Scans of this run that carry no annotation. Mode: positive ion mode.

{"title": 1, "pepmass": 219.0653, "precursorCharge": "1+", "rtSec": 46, "mz": [79.055, 85.029, 107.050, 135.044, 177.055, 191.070, 219.065], "intensity": [2, 17, 11, 100, 3, 5, 24]}

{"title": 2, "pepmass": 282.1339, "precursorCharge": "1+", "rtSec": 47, "mz": [70.066, 84.081, 85.029, 86.097, 107.049, 120.081, 135.044, 139.039, 219.065, 268.000], "intensity": [4, 5, 3, 3, 4, 5, 38, 4, 100, 4]}

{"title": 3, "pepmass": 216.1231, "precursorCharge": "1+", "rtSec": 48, "mz": [67.055, 71.050, 86.061, 87.045, 95.050, 104.071, 112.076, 113.060, 180.102, 198.112], "intensity": [11, 9, 55, 53, 33, 64, 12, 100, 13, 18]}

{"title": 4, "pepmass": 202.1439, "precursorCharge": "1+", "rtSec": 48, "mz": [55.055, 67.055, 71.050, 72.082, 73.066, 90.092, 95.050, 112.076, 113.060, 184.133], "intensity": [7, 7, 6, 19, 31, 71, 27, 13, 100, 20]}

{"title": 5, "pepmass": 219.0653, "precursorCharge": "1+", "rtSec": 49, "mz": [79.055, 85.029, 107.050, 135.044, 161.023, 177.054, 179.034, 191.070, 219.065], "intensity": [3, 19, 17, 100, 3, 4, 4, 8, 24]}

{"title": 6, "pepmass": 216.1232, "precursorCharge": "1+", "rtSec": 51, "mz": [67.055, 71.050, 86.061, 87.045, 95.050, 104.071, 112.076, 113.060, 180.102, 198.112], "intensity": [9, 6, 46, 50, 32, 61, 10, 100, 10, 15]}

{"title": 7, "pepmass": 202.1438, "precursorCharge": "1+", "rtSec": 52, "mz": [55.055, 67.055, 72.081, 73.065, 90.092, 95.050, 112.076, 113.060, 184.133, 202.144], "intensity": [7, 8, 18, 29, 73, 25, 11, 100, 16, 6]}

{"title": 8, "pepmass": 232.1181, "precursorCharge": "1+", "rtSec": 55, "mz": [67.055, 71.050, 85.065, 87.045, 95.050, 102.055, 113.060, 120.066, 130.050, 148.060], "intensity": [11, 7, 10, 15, 24, 93, 100, 38, 8, 7]}

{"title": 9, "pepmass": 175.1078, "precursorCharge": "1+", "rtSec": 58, "mz": [69.071, 86.097, 88.022, 129.102, 130.032, 132.102], "intensity": [4, 100, 5, 14, 3, 11]}

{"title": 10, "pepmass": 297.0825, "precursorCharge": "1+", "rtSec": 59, "mz": [73.048, 91.058, 155.016, 163.039, 181.049, 223.042, 225.043, 266.999, 281.051, 283.030], "intensity": [8, 14, 8, 12, 100, 7, 8, 20, 21, 98]}

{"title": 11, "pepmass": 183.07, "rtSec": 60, "mz": [72.938, 113.964, 127.039, 131.974, 137.023, 139.039, 141.958, 155.975, 159.969, 165.020], "intensity": [5, 30, 26, 11, 18, 100, 4, 2, 4, 83]}

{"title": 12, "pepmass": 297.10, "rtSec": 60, "mz": [57.034, 73.047, 91.058, 163.039, 181.049, 219.065, 223.042, 266.999, 281.051, 283.030], "intensity": [5, 5, 7, 12, 100, 5, 4, 10, 9, 49]}

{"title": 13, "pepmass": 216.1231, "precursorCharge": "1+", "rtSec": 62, "mz": [67.055, 71.050, 85.065, 86.061, 95.050, 104.071, 113.060, 128.071, 170.079, 198.113], "intensity": [9, 27, 6, 81, 18, 31, 100, 8, 5, 5]}

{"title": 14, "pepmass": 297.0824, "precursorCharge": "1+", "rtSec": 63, "mz": [57.034, 71.050, 73.048, 91.058, 163.039, 181.049, 219.065, 266.999, 281.051, 283.030], "intensity": [5, 4, 3, 4, 12, 100, 5, 6, 7, 35]}

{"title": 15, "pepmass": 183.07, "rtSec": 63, "mz": [72.938, 113.964, 127.039, 131.974, 137.023, 139.039, 141.959, 159.969, 165.020, 172.006], "intensity": [3, 25, 14, 8, 4, 67, 4, 3, 100, 7]}

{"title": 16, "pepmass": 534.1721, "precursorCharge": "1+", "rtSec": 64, "mz": [112.051, 204.077, 214.061, 232.072, 250.082, 268.093], "intensity": [2, 16, 3, 61, 10, 100]}

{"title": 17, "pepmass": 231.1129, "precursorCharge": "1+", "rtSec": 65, "mz": [74.024, 130.065, 144.081, 146.060, 154.065, 158.096, 168.081, 188.070, 196.076, 214.086], "intensity": [6, 19, 8, 16, 7, 100, 22, 28, 3, 16]}

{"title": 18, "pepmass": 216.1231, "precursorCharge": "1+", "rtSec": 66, "mz": [67.055, 71.050, 85.065, 86.061, 95.050, 104.071, 113.060, 128.071, 170.079, 198.112], "intensity": [9, 27, 4, 78, 17, 29, 100, 8, 4, 6]}

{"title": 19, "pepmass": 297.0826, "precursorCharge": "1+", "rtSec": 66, "mz": [70.066, 73.048, 91.058, 163.039, 181.049, 219.065, 225.042, 266.999, 281.051, 283.030], "intensity": [7, 9, 14, 10, 70, 7, 8, 20, 19, 100]}

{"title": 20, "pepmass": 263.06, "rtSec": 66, "mz": [91.055, 151.039, 163.039, 175.087, 179.034, 189.055, 191.034, 195.029, 203.082, 217.049], "intensity": [5, 5, 4, 10, 4, 8, 13, 12, 8, 100]}

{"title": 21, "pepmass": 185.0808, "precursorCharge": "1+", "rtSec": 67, "mz": [55.055, 67.055, 71.014, 81.034, 83.050, 93.034, 97.029, 109.029, 111.044, 139.039], "intensity": [13, 9, 21, 21, 79, 10, 10, 31, 100, 82]}

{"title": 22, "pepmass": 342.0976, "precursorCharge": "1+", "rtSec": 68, "mz": [158.060, 196.076, 224.071, 234.091, 250.086, 252.065, 253.073, 262.086, 278.081, 296.092], "intensity": [12, 13, 17, 12, 96, 76, 11, 12, 100, 21]}

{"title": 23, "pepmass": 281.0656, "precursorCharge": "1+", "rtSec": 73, "mz": [127.039, 139.039, 151.039, 163.039, 189.054, 207.028, 217.050, 235.060, 263.055, 266.999], "intensity": [4, 4, 55, 58, 7, 5, 6, 100, 7, 3]}

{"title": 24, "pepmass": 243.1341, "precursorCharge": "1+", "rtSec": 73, "mz": [69.071, 70.066, 84.045, 86.097, 113.060, 116.071, 128.071, 129.066, 132.102, 197.128], "intensity": [8, 10, 73, 100, 10, 5, 7, 33, 32, 31]}

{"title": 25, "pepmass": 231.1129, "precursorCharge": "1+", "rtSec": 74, "mz": [74.024, 130.065, 144.081, 146.060, 154.065, 158.096, 168.081, 185.059, 188.070, 214.086], "intensity": [7, 19, 8, 16, 8, 100, 24, 4, 31, 17]}

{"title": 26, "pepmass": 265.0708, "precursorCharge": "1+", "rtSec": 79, "mz": [85.029, 107.050, 135.044, 139.039, 161.024, 163.039, 179.034, 187.039, 205.050, 265.071], "intensity": [19, 24, 72, 57, 18, 29, 18, 38, 21, 100]}

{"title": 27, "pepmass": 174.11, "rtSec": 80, "mz": [86.097, 128.107, 132.102], "intensity": [100, 13, 21]}

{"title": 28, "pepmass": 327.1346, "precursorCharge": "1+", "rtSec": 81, "mz": [123.044, 130.065, 170.060, 188.071, 200.071, 222.092, 238.086, 250.087, 264.102, 310.108], "intensity": [15, 100, 4, 13, 6, 4, 3, 50, 7, 7]}

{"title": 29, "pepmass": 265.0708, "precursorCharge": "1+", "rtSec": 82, "mz": [85.029, 107.050, 127.039, 135.044, 139.039, 161.023, 163.039, 187.039, 205.050, 265.071], "intensity": [9, 13, 16, 30, 100, 7, 13, 11, 6, 89]}

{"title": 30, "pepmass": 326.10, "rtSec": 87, "mz": [70.066, 80.050, 127.039, 128.071, 187.063, 188.070, 200.070, 242.081, 268.060, 326.102], "intensity": [5, 3, 3, 2, 3, 32, 100, 74, 96, 46]}

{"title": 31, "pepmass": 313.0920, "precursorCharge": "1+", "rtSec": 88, "mz": [70.066, 127.039, 151.039, 163.039, 165.055, 189.054, 207.029, 217.050, 235.060, 263.055], "intensity": [4, 3, 28, 28, 4, 7, 3, 3, 100, 7]}

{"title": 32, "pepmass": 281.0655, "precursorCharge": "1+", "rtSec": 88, "mz": [111.044, 127.039, 151.039, 163.039, 189.055, 193.049, 205.049, 207.029, 217.049, 235.060], "intensity": [4, 4, 57, 59, 5, 10, 4, 5, 5, 100]}

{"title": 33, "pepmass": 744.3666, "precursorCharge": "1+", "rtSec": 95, "mz": [70.066, 71.050, 85.077, 86.061, 114.055, 116.071, 128.071, 131.082, 242.102, 243.134], "intensity": [11, 6, 6, 10, 7, 19, 60, 11, 100, 8]}

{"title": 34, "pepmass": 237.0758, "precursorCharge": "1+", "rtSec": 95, "mz": [83.013, 99.044, 107.049, 111.044, 139.039, 237.075], "intensity": [24, 23, 2, 100, 25, 5]}

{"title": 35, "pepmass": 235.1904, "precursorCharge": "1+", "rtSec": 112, "mz": [67.055, 69.071, 81.070, 83.086, 93.070, 95.086, 101.060, 107.086, 109.101, 121.101], "intensity": [52, 48, 100, 33, 33, 45, 68, 31, 68, 33]}

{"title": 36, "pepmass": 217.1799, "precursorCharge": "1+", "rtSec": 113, "mz": [67.055, 69.071, 81.070, 93.070, 95.086, 101.060, 107.086, 109.101, 121.101, 127.112], "intensity": [53, 26, 56, 28, 41, 21, 24, 100, 28, 30]}

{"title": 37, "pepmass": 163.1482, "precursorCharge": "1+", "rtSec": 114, "mz": [67.055, 79.055, 81.070, 83.086, 93.070, 95.086, 107.086, 121.101, 139.982, 163.148], "intensity": [16, 50, 46, 11, 60, 42, 90, 100, 13, 100]}

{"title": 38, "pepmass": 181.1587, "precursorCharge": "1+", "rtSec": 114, "mz": [67.055, 79.055, 81.071, 93.070, 95.086, 97.065, 107.086, 121.101, 163.112, 181.158], "intensity": [62, 60, 89, 100, 75, 32, 75, 58, 46, 29]}

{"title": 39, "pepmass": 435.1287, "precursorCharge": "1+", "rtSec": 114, "mz": [86.061, 127.039, 128.071, 135.044, 139.039, 163.039, 205.049, 219.065, 247.060, 265.070], "intensity": [2, 11, 2, 100, 93, 3, 3, 11, 7, 8]}

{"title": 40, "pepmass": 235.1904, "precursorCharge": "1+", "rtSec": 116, "mz": [67.055, 69.071, 81.070, 83.086, 93.070, 95.086, 101.060, 107.086, 109.101, 121.101], "intensity": [49, 46, 100, 32, 34, 48, 69, 29, 65, 34]}

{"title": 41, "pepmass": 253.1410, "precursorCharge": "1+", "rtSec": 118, "mz": [69.981, 127.039, 139.036, 153.054, 165.088, 253.141], "intensity": [1, 3, 73, 6, 34, 100]}

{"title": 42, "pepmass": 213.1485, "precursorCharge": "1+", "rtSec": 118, "mz": [55.019, 71.086, 73.029, 81.034, 93.070, 99.044, 99.081, 135.117, 177.127, 195.138], "intensity": [4, 100, 5, 7, 3, 27, 72, 2, 4, 12]}

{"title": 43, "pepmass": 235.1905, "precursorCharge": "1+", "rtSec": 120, "mz": [67.055, 69.071, 81.070, 83.086, 93.070, 95.086, 101.060, 107.086, 109.101, 121.101], "intensity": [51, 53, 100, 35, 32, 47, 74, 30, 64, 32]}

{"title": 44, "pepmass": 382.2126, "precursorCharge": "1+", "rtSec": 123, "mz": [95.061, 214.086, 228.102, 253.122, 270.148, 288.159, 308.139, 310.154, 364.201, 382.212], "intensity": [52, 11, 14, 8, 46, 29, 9, 16, 82, 100]}

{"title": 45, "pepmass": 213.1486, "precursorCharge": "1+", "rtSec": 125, "mz": [69.071, 71.086, 79.055, 81.034, 88.076, 93.070, 99.044, 99.081, 109.101, 135.117], "intensity": [9, 44, 9, 100, 9, 10, 10, 37, 9, 18]}

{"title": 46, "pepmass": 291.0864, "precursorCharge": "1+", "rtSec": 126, "mz": [127.039, 135.044, 139.039, 147.044, 165.054, 173.096, 175.039, 189.054, 215.033, 273.075], "intensity": [12, 67, 9, 100, 71, 4, 3, 3, 4, 56]}

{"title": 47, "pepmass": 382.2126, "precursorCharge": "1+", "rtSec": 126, "mz": [95.061, 214.086, 228.101, 253.122, 270.148, 288.159, 300.159, 310.154, 364.201, 382.212], "intensity": [59, 14, 17, 9, 54, 32, 9, 19, 97, 100]}

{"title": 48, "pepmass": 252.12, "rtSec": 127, "mz": [57.071, 150.055, 178.050, 206.117, 234.112], "intensity": [17, 28, 100, 5, 89]}

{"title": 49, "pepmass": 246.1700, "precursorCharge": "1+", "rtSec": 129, "mz": [66.002, 66.006, 67.055, 71.050, 71.086, 95.049, 99.081, 113.060, 117.091, 211.133], "intensity": [3, 5, 27, 67, 83, 60, 100, 51, 14, 4]}

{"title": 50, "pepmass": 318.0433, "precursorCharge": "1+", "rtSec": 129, "mz": [166.032, 171.029, 210.022, 234.022, 260.001, 278.011, 318.043], "intensity": [21, 7, 100, 20, 18, 15, 8]}

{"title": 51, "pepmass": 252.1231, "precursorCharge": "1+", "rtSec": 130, "mz": [57.071, 70.066, 150.055, 163.062, 164.070, 178.050, 206.117, 234.112], "intensity": [12, 2, 26, 4, 4, 60, 92, 100]}

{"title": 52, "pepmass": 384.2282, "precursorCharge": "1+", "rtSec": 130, "mz": [70.066, 95.061, 216.102, 230.117, 272.164, 311.162, 312.170, 348.206, 366.217, 384.227], "intensity": [4, 14, 4, 4, 12, 19, 5, 9, 100, 32]}

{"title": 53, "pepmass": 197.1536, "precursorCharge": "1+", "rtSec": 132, "mz": [55.055, 71.086, 81.070, 83.050, 95.086, 97.065, 99.081, 151.112, 179.143, 197.153], "intensity": [11, 72, 14, 100, 9, 9, 70, 9, 8, 8]}

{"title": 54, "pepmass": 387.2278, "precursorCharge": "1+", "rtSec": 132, "mz": [107.050, 179.034, 271.180, 295.060, 315.170, 329.186, 330.157, 341.222, 369.217, 387.227], "intensity": [1, 1, 2, 1, 29, 4, 1, 2, 11, 100]}

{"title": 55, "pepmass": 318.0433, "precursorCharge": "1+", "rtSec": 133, "mz": [153.018, 166.032, 171.029, 210.022, 234.022, 260.001, 278.012, 318.043], "intensity": [3, 34, 20, 100, 30, 4, 5, 11]}

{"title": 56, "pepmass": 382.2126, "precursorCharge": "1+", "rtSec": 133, "mz": [95.061, 214.086, 228.102, 253.122, 270.149, 288.159, 300.159, 310.155, 364.202, 382.212], "intensity": [63, 14, 17, 10, 52, 32, 8, 17, 86, 100]}

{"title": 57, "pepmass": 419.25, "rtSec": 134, "mz": [84.081, 135.044, 136.047, 187.075, 230.117, 272.164, 290.175, 328.227, 337.227, 355.238], "intensity": [100, 18, 8, 7, 23, 58, 21, 9, 12, 59]}

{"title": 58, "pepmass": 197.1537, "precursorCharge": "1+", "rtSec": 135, "mz": [55.055, 71.086, 81.070, 83.050, 95.086, 97.065, 99.081, 151.112, 179.143, 197.153], "intensity": [12, 85, 21, 100, 14, 15, 88, 12, 11, 12]}

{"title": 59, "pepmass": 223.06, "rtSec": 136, "mz": [107.049, 123.044, 149.023, 159.080, 163.039, 167.034, 177.091, 187.075, 205.086], "intensity": [2, 4, 25, 2, 6, 100, 27, 3, 12]}

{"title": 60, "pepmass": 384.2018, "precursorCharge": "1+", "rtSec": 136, "mz": [107.050, 147.044, 151.039, 161.096, 163.112, 189.091, 207.102, 366.217], "intensity": [5, 4, 12, 15, 4, 39, 100, 3]}

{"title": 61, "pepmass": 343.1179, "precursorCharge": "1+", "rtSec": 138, "mz": [71.014, 185.060, 189.091, 209.096, 227.106, 255.065, 279.032, 279.101, 297.043, 297.112], "intensity": [17, 12, 100, 11, 9, 38, 12, 33, 10, 28]}

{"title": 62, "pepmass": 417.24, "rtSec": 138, "mz": [81.034, 84.081, 127.039, 135.044, 139.039, 163.039, 219.065, 272.164, 283.081, 353.222], "intensity": [5, 5, 5, 100, 14, 4, 5, 4, 85, 8]}

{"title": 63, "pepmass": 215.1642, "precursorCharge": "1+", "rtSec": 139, "mz": [57.034, 71.086, 81.071, 83.050, 93.070, 95.086, 99.081, 101.060, 109.102, 135.117], "intensity": [10, 17, 16, 40, 10, 13, 19, 100, 12, 11]}

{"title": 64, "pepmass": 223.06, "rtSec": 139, "mz": [107.050, 123.044, 149.023, 149.060, 159.080, 163.039, 167.034, 177.091, 187.075, 205.086], "intensity": [3, 3, 25, 2, 2, 6, 100, 26, 3, 14]}

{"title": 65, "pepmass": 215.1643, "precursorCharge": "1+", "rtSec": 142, "mz": [67.055, 69.071, 79.055, 81.070, 83.050, 93.070, 95.086, 101.060, 109.101, 135.117], "intensity": [38, 26, 27, 48, 48, 33, 35, 100, 43, 41]}

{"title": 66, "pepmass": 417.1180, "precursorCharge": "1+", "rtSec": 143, "mz": [81.034, 84.081, 86.061, 127.039, 135.044, 139.039, 163.039, 219.065, 283.081, 353.222], "intensity": [4, 4, 3, 4, 100, 14, 3, 5, 56, 6]}

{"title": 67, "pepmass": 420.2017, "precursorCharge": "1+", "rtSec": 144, "mz": [185.096, 187.075, 213.091, 255.138, 268.133, 272.164, 310.180, 314.138, 328.191, 356.185], "intensity": [19, 26, 29, 30, 87, 22, 100, 23, 62, 57]}

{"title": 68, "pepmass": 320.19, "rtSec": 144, "mz": [187.075, 201.091, 215.070, 217.086, 219.102, 229.086, 233.080, 271.133, 289.143], "intensity": [3, 3, 3, 3, 16, 13, 3, 29, 100]}

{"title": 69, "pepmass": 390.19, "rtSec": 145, "mz": [70.066, 113.060, 128.071, 191.107, 201.090, 217.086, 219.102, 271.132, 288.159, 289.143], "intensity": [7, 5, 6, 11, 6, 5, 29, 33, 8, 100]}

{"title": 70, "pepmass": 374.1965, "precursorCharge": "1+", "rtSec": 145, "mz": [173.096, 187.075, 230.118, 256.133, 268.133, 296.128, 310.180, 328.191, 338.175, 356.186], "intensity": [12, 30, 13, 19, 100, 30, 39, 61, 12, 14]}

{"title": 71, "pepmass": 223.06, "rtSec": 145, "mz": [123.044, 139.039, 149.023, 159.080, 163.039, 167.034, 177.091, 179.070, 205.086, 207.032], "intensity": [5, 6, 51, 7, 5, 100, 22, 4, 13, 4]}

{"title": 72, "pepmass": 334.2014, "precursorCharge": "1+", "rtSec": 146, "mz": [60.045, 173.096, 185.096, 187.075, 213.091, 256.133, 262.144, 274.144, 316.191, 334.201], "intensity": [17, 23, 15, 48, 17, 20, 40, 100, 60, 13]}

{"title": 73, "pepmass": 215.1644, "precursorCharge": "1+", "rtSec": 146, "mz": [67.055, 69.071, 79.055, 81.071, 83.050, 93.070, 95.086, 101.060, 109.102, 135.117], "intensity": [76, 55, 59, 93, 53, 66, 69, 100, 100, 84]}

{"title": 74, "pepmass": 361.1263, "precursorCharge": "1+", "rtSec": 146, "mz": [70.066, 86.061, 128.071, 155.032, 229.083, 247.058, 299.126, 317.136, 343.151, 361.124], "intensity": [3, 2, 2, 2, 56, 100, 6, 8, 9, 6]}

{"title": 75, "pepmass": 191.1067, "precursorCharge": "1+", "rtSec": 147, "mz": [107.050, 121.065, 133.065, 135.044, 144.057, 145.065, 147.081, 149.060, 173.096, 191.107], "intensity": [5, 6, 19, 81, 4, 30, 6, 12, 17, 100]}

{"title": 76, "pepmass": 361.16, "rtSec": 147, "mz": [70.066, 113.060, 155.032, 229.084, 247.058, 277.140, 299.125, 317.136, 343.152, 361.163], "intensity": [2, 3, 2, 56, 100, 3, 7, 7, 10, 32]}

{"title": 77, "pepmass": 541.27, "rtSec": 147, "mz": [72.082, 120.081, 168.066, 171.149, 199.144, 219.149, 247.144, 267.134, 270.112, 315.134], "intensity": [100, 59, 48, 28, 8, 58, 18, 12, 45, 48]}

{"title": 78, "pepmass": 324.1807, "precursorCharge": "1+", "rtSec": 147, "mz": [219.102, 229.086, 271.133, 289.143], "intensity": [14, 3, 18, 100]}

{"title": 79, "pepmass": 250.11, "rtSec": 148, "mz": [148.039, 162.055, 166.050, 180.066, 190.050, 194.045, 204.102, 208.060, 232.097, 250.107], "intensity": [7, 33, 4, 4, 100, 26, 14, 45, 12, 71]}

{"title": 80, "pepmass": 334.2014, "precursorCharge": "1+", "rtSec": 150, "mz": [173.096, 185.096, 187.075, 213.091, 255.138, 256.133, 262.144, 274.144, 316.191, 334.201], "intensity": [25, 14, 50, 16, 8, 20, 36, 100, 68, 13]}

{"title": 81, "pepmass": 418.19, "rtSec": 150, "mz": [228.102, 266.117, 270.149, 294.112, 308.164, 312.123, 326.175, 336.159, 340.118, 354.170], "intensity": [27, 100, 24, 55, 62, 58, 28, 19, 16, 36]}

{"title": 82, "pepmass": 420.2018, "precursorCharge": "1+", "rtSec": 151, "mz": [185.096, 187.075, 213.091, 255.138, 268.133, 272.164, 310.180, 314.138, 328.190, 356.185], "intensity": [18, 26, 24, 26, 85, 21, 100, 25, 64, 55]}

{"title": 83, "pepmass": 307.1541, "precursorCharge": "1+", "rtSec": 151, "mz": [71.050, 163.040, 201.091, 215.070, 217.086, 219.102, 229.086, 233.081, 271.133, 289.143], "intensity": [8, 5, 17, 12, 10, 42, 12, 6, 53, 100]}

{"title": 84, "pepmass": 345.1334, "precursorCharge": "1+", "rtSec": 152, "mz": [57.071, 137.023, 155.034, 189.091, 191.106, 211.075, 215.070, 255.101, 281.117, 283.096], "intensity": [19, 12, 14, 64, 45, 13, 12, 100, 17, 12]}

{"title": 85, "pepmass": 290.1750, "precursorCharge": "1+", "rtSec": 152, "mz": [173.096, 174.055, 187.075, 218.117, 229.159, 230.117, 272.164, 290.175], "intensity": [19, 5, 33, 19, 3, 100, 34, 2]}

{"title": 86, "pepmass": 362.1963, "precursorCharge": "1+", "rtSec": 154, "mz": [186.055, 187.075, 228.102, 230.117, 242.117, 246.112, 284.128, 284.164, 302.175, 344.185], "intensity": [32, 40, 43, 23, 100, 77, 33, 94, 60, 30]}

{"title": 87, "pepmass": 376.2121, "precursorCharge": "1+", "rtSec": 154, "mz": [173.096, 185.096, 187.075, 213.091, 227.143, 255.138, 286.143, 298.143, 340.190, 358.201], "intensity": [27, 43, 32, 100, 37, 100, 25, 42, 60, 24]}

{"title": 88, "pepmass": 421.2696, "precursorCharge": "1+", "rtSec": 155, "mz": [187.075, 213.091, 227.143, 255.138, 273.148, 298.144, 322.180, 340.190, 358.201, 376.212], "intensity": [15, 43, 18, 100, 21, 44, 14, 75, 93, 33]}

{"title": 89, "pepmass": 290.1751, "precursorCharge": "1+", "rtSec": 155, "mz": [173.096, 174.055, 187.075, 218.118, 229.159, 230.118, 272.164, 290.175], "intensity": [20, 5, 34, 18, 4, 100, 35, 3]}

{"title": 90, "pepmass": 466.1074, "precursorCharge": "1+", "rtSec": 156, "mz": [260.013, 261.021, 279.031, 376.003, 401.047, 405.042, 419.057, 423.053, 430.086, 448.097], "intensity": [11, 15, 12, 19, 42, 52, 23, 12, 100, 35]}

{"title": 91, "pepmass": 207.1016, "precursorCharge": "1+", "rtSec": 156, "mz": [107.050, 133.029, 133.065, 133.101, 147.044, 147.081, 151.039, 161.096, 189.091, 207.102], "intensity": [15, 4, 7, 4, 24, 4, 46, 100, 58, 44]}

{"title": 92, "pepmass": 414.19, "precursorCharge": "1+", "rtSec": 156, "mz": [136.037, 152.032, 202.048, 217.071, 235.082, 257.151, 325.141, 382.164, 396.178, 414.190], "intensity": [40, 26, 85, 12, 22, 17, 56, 10, 100, 26]}

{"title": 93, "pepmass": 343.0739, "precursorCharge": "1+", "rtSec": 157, "mz": [147.081, 148.084, 173.096, 174.100, 218.973, 261.021, 279.032, 297.042, 302.047, 307.026], "intensity": [4, 5, 7, 11, 4, 50, 100, 68, 11, 5]}

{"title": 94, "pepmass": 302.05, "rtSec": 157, "mz": [218.974, 236.985, 243.010, 261.021, 279.032, 297.043, 302.048], "intensity": [8, 6, 3, 86, 100, 45, 3]}

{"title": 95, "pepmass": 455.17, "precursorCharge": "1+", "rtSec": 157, "mz": [111.008, 135.044, 139.039, 145.065, 173.060, 189.091, 191.107, 201.055, 219.066, 255.102], "intensity": [100, 23, 19, 53, 64, 38, 53, 38, 29, 19]}

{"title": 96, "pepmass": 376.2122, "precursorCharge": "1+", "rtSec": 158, "mz": [173.096, 185.096, 187.076, 213.091, 227.143, 255.138, 286.144, 298.144, 340.191, 358.201], "intensity": [27, 41, 34, 94, 37, 100, 26, 43, 58, 28]}

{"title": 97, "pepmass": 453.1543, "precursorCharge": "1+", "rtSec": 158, "mz": [135.044, 161.023, 179.034, 191.107, 203.034, 217.050, 221.045, 223.024, 245.045, 263.055], "intensity": [14, 3, 7, 100, 5, 9, 13, 4, 4, 7]}

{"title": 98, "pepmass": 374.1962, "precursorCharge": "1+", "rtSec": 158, "mz": [114.055, 119.086, 140.034, 145.101, 147.081, 158.045, 173.096, 173.133, 201.128, 211.112], "intensity": [30, 63, 24, 67, 80, 32, 100, 24, 41, 32]}

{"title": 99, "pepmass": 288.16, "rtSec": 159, "mz": [67.055, 157.101, 173.096, 185.096, 199.148, 200.107, 216.102, 227.143, 228.102, 270.149], "intensity": [3, 5, 6, 9, 5, 4, 16, 16, 100, 21]}

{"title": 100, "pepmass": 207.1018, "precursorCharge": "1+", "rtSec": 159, "mz": [107.050, 133.029, 133.065, 133.101, 147.044, 147.081, 151.039, 161.096, 189.091, 207.102], "intensity": [14, 4, 7, 3, 24, 4, 46, 100, 54, 44]}

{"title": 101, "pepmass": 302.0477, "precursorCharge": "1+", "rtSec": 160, "mz": [218.974, 236.985, 243.010, 261.021, 279.032, 297.042, 302.048], "intensity": [8, 8, 3, 83, 100, 45, 3]}

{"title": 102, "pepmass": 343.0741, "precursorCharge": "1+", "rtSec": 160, "mz": [121.065, 174.100, 179.071, 197.060, 225.055, 243.065, 261.021, 279.032, 297.042, 302.048], "intensity": [6, 5, 4, 7, 9, 4, 50, 100, 72, 12]}

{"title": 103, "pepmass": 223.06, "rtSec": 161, "mz": [67.055, 81.071, 93.071, 95.086, 107.086, 121.101, 145.102, 149.024, 167.034, 177.055], "intensity": [6, 8, 5, 8, 6, 6, 6, 100, 12, 8]}

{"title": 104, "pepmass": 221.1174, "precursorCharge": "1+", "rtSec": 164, "mz": [121.065, 133.065, 147.081, 159.081, 160.088, 161.060, 161.096, 175.112, 203.107, 221.117], "intensity": [7, 9, 7, 6, 5, 49, 9, 100, 43, 8]}

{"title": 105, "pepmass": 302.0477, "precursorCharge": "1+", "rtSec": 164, "mz": [218.974, 225.127, 236.985, 243.010, 261.021, 270.086, 279.032, 284.037, 297.042, 302.048], "intensity": [8, 2, 7, 3, 85, 2, 100, 2, 45, 3]}

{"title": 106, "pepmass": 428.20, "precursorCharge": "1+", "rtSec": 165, "mz": [136.037, 166.048, 175.036, 202.047, 234.075, 249.097, 281.152, 325.141, 396.178, 428.205], "intensity": [5, 7, 5, 8, 5, 8, 3, 30, 100, 12]}

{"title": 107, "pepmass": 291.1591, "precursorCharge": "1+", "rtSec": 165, "mz": [131.049, 173.096, 175.039, 185.096, 187.076, 201.091, 213.091, 227.143, 231.102, 255.138], "intensity": [43, 28, 100, 50, 25, 11, 40, 20, 26, 16]}

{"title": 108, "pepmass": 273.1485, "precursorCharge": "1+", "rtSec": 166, "mz": [131.049, 157.101, 171.081, 173.096, 175.039, 185.096, 187.076, 213.091, 227.143, 255.138], "intensity": [33, 7, 13, 35, 100, 53, 22, 18, 19, 7]}

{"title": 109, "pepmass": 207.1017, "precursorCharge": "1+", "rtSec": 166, "mz": [107.050, 133.029, 133.065, 133.101, 147.044, 147.081, 151.039, 161.096, 189.091, 207.102], "intensity": [16, 4, 7, 4, 26, 4, 48, 100, 58, 46]}

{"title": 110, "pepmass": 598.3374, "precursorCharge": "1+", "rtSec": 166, "mz": [131.049, 173.096, 175.039, 187.075, 213.091, 227.144, 231.102, 255.138, 273.149, 291.159], "intensity": [5, 4, 9, 8, 9, 4, 49, 30, 100, 10]}

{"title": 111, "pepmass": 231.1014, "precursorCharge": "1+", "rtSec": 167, "mz": [131.049, 157.101, 171.044, 175.039, 185.096, 213.091], "intensity": [23, 4, 3, 100, 32, 8]}

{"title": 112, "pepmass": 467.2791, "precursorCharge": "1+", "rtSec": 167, "mz": [121.065, 131.049, 173.096, 175.039, 187.075, 213.091, 227.143, 231.102, 255.138, 273.149], "intensity": [100, 10, 7, 18, 8, 12, 7, 27, 16, 16]}

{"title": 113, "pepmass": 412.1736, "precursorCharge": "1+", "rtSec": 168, "mz": [82.027, 145.026, 146.034, 151.024, 190.047, 204.064, 216.063, 232.058, 233.066, 412.173], "intensity": [10, 7, 13, 7, 13, 18, 20, 8, 14, 100]}

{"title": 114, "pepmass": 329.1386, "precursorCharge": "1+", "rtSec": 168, "mz": [85.029, 135.044, 139.039, 145.065, 173.096, 191.107, 227.107], "intensity": [2, 13, 100, 3, 5, 82, 3]}

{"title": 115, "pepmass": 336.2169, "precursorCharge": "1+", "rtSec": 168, "mz": [131.050, 173.096, 175.039, 185.097, 187.075, 213.091, 227.143, 231.102, 255.138, 273.149], "intensity": [38, 17, 44, 15, 18, 46, 24, 100, 74, 76]}

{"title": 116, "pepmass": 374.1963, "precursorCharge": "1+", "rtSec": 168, "mz": [119.086, 140.034, 143.086, 145.101, 147.081, 173.096, 174.091, 188.107, 201.127, 296.129], "intensity": [90, 21, 21, 63, 52, 100, 39, 21, 24, 29]}

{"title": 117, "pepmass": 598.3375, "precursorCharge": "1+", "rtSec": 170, "mz": [131.049, 175.039, 187.075, 187.112, 213.091, 231.102, 231.124, 255.138, 273.149, 291.159], "intensity": [5, 8, 7, 3, 9, 45, 3, 28, 100, 10]}

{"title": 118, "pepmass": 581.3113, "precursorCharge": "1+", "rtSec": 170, "mz": [131.049, 173.096, 175.039, 185.096, 187.075, 213.091, 227.143, 231.102, 255.138, 273.149], "intensity": [33, 20, 54, 20, 23, 41, 21, 100, 57, 82]}

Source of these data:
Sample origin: Penicillium sp.
MS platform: Q-Exactive Plus
Preparation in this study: Q-Exactive Plus, data-dependent MS2, positive mode.
Method: Q-Exactive Plus, ddMS2, positive mode
Medium: potato dextrose broth, SPE-depleted
Study: Penicillium sp SPE DepletedMedia
